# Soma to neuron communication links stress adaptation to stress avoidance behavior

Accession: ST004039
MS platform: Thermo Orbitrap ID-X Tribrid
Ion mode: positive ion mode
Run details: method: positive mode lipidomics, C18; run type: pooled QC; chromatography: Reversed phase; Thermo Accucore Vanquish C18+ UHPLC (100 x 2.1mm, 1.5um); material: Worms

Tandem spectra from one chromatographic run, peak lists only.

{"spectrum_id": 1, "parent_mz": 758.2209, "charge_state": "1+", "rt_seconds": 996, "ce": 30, "data": [[91.0573,6],[147.0654,10],[149.0446,51],[167.0552,14],[207.0319,6],[221.0842,32],[225.0428,24],[239.0947,25],[266.9991,5],[281.0512,56],[285.0099,13],[295.1022,4],[299.0617,100],[300.0624,5],[326.9659,9],[341.0179,36],[344.9762,13],[355.0700,36],[359.0284,56],[360.0275,4],[400.9881,4],[415.0367,41],[429.0886,19],[475.0052,3],[503.1064,8]]}

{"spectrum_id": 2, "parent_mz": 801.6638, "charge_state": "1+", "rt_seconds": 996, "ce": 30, "data": [[86.0963,4],[184.0731,100],[185.0763,6]]}

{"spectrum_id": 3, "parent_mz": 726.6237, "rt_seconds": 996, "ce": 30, "data": [[85.9737,99],[88.4298,100],[139.5655,99],[195.8510,89],[244.3342,91]]}

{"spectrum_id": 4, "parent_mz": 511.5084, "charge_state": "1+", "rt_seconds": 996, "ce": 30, "data": [[59.0606,45],[68.8759,42],[133.0854,100],[197.5365,44]]}

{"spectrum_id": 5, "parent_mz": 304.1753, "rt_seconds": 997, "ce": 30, "data": [[63.9011,92],[139.6472,100]]}

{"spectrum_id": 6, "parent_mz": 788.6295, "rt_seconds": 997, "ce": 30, "data": [[86.0962,3],[184.0732,100],[185.0765,9]]}

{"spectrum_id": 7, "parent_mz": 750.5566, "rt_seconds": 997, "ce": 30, "data": [[88.1119,100],[140.0016,5],[362.2584,4],[542.7280,4]]}

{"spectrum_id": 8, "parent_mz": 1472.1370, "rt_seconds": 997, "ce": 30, "data": [[164.0074,44],[339.2900,100],[340.2926,22],[392.2961,40],[709.5134,66],[752.5580,48],[939.8517,26]]}

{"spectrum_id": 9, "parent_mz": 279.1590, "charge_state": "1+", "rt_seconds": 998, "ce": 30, "data": [[149.0230,100]]}

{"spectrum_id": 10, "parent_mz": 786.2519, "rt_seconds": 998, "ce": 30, "data": [[184.0732,100],[354.3709,6],[365.3309,7],[416.2454,5],[645.5790,27]]}

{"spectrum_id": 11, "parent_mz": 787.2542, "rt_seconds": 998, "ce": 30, "data": [[184.0733,100]]}

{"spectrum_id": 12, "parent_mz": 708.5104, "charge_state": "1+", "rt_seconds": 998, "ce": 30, "data": [[199.0442,9],[240.0348,9],[439.2037,14],[495.2644,95],[496.2675,15],[551.3289,100],[607.3889,87],[608.3908,12],[618.7952,9],[663.4513,42],[664.4697,9]]}

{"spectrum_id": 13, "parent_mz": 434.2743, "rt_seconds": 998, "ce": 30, "data": [[74.0968,61],[88.1118,100],[94.9912,59],[97.0643,80],[236.1685,67],[416.0476,65]]}

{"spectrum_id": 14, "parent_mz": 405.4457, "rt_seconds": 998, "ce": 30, "data": [[52.0790,39],[57.0698,58],[59.0603,61],[83.0855,50],[88.1116,68],[97.1010,100],[111.1161,46],[114.0359,43],[127.8555,34],[184.8186,33],[368.7338,34]]}

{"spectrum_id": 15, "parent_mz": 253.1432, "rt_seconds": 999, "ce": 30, "data": [[53.9221,100],[152.9747,85]]}

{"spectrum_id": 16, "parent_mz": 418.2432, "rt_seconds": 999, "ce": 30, "data": [[88.1118,100],[102.1275,54],[114.9382,57],[171.1018,58],[311.3857,57]]}

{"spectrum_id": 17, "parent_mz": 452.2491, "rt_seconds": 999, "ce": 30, "data": [[89.0595,100],[94.9589,41],[133.0860,89],[239.1508,83],[361.7352,47]]}

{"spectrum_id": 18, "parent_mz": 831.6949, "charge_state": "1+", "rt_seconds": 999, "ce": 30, "data": [[102.1275,100],[147.1874,8],[184.0740,32],[186.0795,9],[339.2884,22]]}

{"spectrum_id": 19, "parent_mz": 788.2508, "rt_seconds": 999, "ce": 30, "data": [[184.0733,100],[185.0765,4]]}

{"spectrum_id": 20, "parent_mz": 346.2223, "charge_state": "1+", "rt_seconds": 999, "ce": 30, "data": [[61.1923,81],[63.5789,86],[88.1114,97],[89.5680,80],[131.1219,83],[133.4773,100],[193.3688,90],[342.2159,93]]}

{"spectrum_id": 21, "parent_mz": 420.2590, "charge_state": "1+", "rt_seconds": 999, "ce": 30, "data": [[59.0603,100],[60.0807,74],[86.9361,57],[93.9592,60],[242.9138,64],[352.7239,58]]}

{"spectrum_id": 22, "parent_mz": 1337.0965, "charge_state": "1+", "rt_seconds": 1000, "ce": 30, "data": [[745.5388,76],[1224.3844,85],[1307.3307,100]]}

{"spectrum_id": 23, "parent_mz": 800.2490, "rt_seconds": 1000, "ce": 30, "data": [[86.0961,3],[184.0731,100],[658.5852,12],[659.5836,3]]}

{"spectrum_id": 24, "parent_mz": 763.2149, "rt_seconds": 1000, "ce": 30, "data": [[149.0463,31],[184.0737,50],[300.0625,29],[301.0605,67],[418.0371,30],[621.5760,100],[622.5772,32],[746.3922,28]]}

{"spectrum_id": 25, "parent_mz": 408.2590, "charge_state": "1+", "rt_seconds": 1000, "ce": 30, "data": [[95.5369,78],[97.0648,100],[173.1046,81],[274.6449,75],[402.6945,86]]}

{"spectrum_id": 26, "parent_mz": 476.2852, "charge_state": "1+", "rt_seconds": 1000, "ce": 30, "data": [[59.0602,100],[80.8153,64],[101.0195,69],[133.1626,86]]}

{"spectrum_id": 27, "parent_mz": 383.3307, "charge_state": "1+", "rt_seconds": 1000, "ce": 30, "data": [[51.2036,18],[55.6990,19],[59.0604,20],[65.8190,18],[88.1119,23],[89.3336,18],[89.6455,18],[181.5624,20],[383.3291,100]]}

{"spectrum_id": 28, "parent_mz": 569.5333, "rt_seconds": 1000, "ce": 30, "data": [[89.0598,90],[133.0858,100],[184.0427,51],[205.1922,45],[373.8886,48],[554.1664,47]]}

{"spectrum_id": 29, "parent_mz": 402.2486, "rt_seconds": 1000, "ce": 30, "data": [[52.0715,31],[54.0573,34],[88.1119,100],[102.1276,48],[121.9172,42]]}

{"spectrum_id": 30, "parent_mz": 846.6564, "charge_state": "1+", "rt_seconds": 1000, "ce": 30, "data": [[132.9555,8],[158.1294,19],[184.0733,35],[275.9573,8],[591.5688,100]]}

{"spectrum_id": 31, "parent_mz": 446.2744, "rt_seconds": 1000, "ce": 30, "data": [[59.0604,43],[88.1119,100],[330.7964,30],[377.6857,34],[420.8600,30]]}

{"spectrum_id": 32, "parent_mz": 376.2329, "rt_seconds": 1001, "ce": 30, "data": [[59.0605,56],[88.1121,100],[116.9125,55],[117.0830,53],[219.7538,46],[329.0569,46]]}

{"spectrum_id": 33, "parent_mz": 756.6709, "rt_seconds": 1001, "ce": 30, "data": [[80.7982,43],[83.2629,40],[88.1954,55],[108.0284,39],[190.6116,42],[191.5686,51],[231.5333,49],[339.2913,100],[406.6117,43],[445.4830,48]]}

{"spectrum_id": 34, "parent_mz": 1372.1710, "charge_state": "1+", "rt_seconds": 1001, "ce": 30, "data": [[269.6980,18],[339.2883,100],[777.5160,18]]}

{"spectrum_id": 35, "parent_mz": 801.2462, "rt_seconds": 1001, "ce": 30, "data": [[184.0732,100],[185.0770,4],[250.2534,6]]}

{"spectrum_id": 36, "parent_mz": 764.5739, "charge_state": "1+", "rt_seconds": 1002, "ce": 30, "data": [[102.1276,100],[204.9588,5],[238.1315,5],[454.8910,5],[607.8428,5],[621.4421,6]]}

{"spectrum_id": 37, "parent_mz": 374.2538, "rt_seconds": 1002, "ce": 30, "data": [[59.0601,62],[61.0097,43],[74.0960,62],[88.1118,100],[102.1278,51],[136.9787,44],[208.8916,42],[291.8439,46]]}

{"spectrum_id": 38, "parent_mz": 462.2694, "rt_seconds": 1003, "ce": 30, "data": [[64.9622,28],[84.9188,24],[88.1119,100],[102.1277,53]]}

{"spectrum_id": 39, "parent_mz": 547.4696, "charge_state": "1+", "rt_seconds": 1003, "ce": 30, "data": [[59.0603,100],[69.6111,39],[70.6041,45],[233.6369,49],[284.2958,49],[358.6280,43]]}

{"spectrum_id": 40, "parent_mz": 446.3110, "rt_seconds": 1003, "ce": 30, "data": [[88.1118,100],[102.1275,28],[196.8880,20],[431.4324,21]]}
